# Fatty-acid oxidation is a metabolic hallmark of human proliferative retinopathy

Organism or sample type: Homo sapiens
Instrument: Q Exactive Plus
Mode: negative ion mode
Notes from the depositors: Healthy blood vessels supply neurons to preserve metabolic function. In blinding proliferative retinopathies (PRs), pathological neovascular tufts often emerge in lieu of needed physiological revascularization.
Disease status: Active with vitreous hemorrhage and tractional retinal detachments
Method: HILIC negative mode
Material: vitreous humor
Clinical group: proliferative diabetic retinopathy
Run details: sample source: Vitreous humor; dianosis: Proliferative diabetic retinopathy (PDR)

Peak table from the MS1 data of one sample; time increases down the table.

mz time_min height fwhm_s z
328.985 3.03 1.5e5 8 -
204.981 3.03 1.3e5 2 -
599.381 3.04 1.5e5 6 -
212.002 3.04 2.6e5 3 -
305.005 3.04 2.2e5 10 -
190.051 3.04 2.1e5 3 -
329.082 3.05 2.6e5 1 -
492.286 3.05 2.6e5 2 -
305.041 3.05 2.2e5 2 -
112.986 3.05 3.4e5 4 -
239.129 3.05 2.2e5 3 -
286.067 3.05 1.4e5 2 -
390.159 3.05 1.3e5 5 -
266.067 3.05 3.2e5 3 -
554.372 3.05 1.7e5 2 -
376.144 3.05 1.7e5 2 -
289.081 3.05 1.5e5 2 -
218.080 3.06 2.1e5 4 -
351.133 3.06 1.3e5 2 -
574.088 3.06 4.7e5 5 -
656.092 3.06 2.7e5 2 -
467.011 3.06 1.6e5 4 -
236.096 3.06 1.5e5 3 -
328.078 3.07 1.6e6 5 -
410.081 3.07 1.2e6 5 1
147.045 3.07 9.0e5 4 -
327.233 3.07 3.0e5 3 -
206.997 3.07 2.7e5 2 -
142.049 3.07 1.4e5 2 -
286.105 3.07 2.4e5 1 -
264.016 3.07 1.8e5 3 -
212.055 3.08 3.2e5 6 -
492.084 3.08 8.6e5 5 -
261.015 3.08 7.8e5 3 -
232.059 3.08 2.4e5 4 -
406.249 3.08 2.0e5 3 -
744.068 3.08 1.6e5 1 -
275.101 3.09 3.0e5 3 -
79.957 3.09 2.0e5 1 -
199.170 3.09 1.6e5 2 -
300.112 3.10 2.7e5 2 -
493.087 3.10 1.9e5 4 -
292.039 3.10 1.5e5 6 -
363.252 3.10 2.6e5 3 -
79.957 3.10 2.6e5 2 -
171.028 3.10 1.6e5 1 -
130.051 3.11 7.0e5 6 -
135.031 3.11 3.3e5 6 -
635.359 3.11 1.8e5 2 -
269.010 3.11 1.2e6 4 1
107.050 3.11 1.1e6 4 1
281.249 3.11 1.1e6 6 1
303.233 3.11 4.4e5 4 -
365.267 3.11 4.3e5 4 -
432.015 3.11 2.5e5 3 -
334.050 3.12 1.7e6 7 -
252.047 3.12 1.4e6 7 -
417.057 3.12 2.6e5 3 -
199.070 3.12 3.7e5 4 -
498.056 3.12 9.6e5 7 -
188.007 3.12 8.2e5 4 -
110.119 3.12 2.4e5 3 -
116.972 3.12 1.7e5 3 -
580.060 3.13 7.1e5 7 1
169.017 3.13 3.1e5 1 -
335.053 3.13 2.8e5 4 -
298.037 3.13 2.4e5 1 -
416.053 3.13 1.7e6 7 -
374.043 3.13 2.9e5 5 -
79.957 3.13 2.6e5 1 -
314.128 3.13 2.6e5 2 -
456.045 3.13 2.6e5 2 -
309.104 3.13 2.0e5 4 -
359.032 3.14 8.8e5 49 -
289.166 3.14 6.3e5 4 1
89.044 3.14 4.7e5 6 -
662.064 3.14 3.9e5 5 -
82.003 3.14 2.0e5 4 -
209.073 3.14 1.7e5 5 -
499.059 3.14 1.9e5 5 -
212.064 3.15 4.1e5 2 -
224.057 3.15 3.9e5 4 -
279.233 3.15 3.7e5 4 -
203.002 3.15 7.1e5 4 -
337.236 3.15 5.1e5 6 -
419.239 3.15 2.0e5 2 -
141.070 3.16 4.5e5 12 -
156.028 3.16 2.6e5 1 -
253.217 3.16 2.0e5 2 -
173.991 3.16 1.6e5 5 -
86.319 3.16 1.6e5 2 -
93.034 3.17 2.9e5 3 -
338.239 3.17 1.9e5 3 -
236.093 3.17 2.6e5 4 -
192.981 3.18 3.9e5 4 -
635.043 3.18 2.5e5 1 -
188.002 3.18 2.3e5 3 -
215.093 3.19 1.7e5 2 -
183.052 3.19 1.6e5 4 -
635.360 3.19 1.8e5 2 -
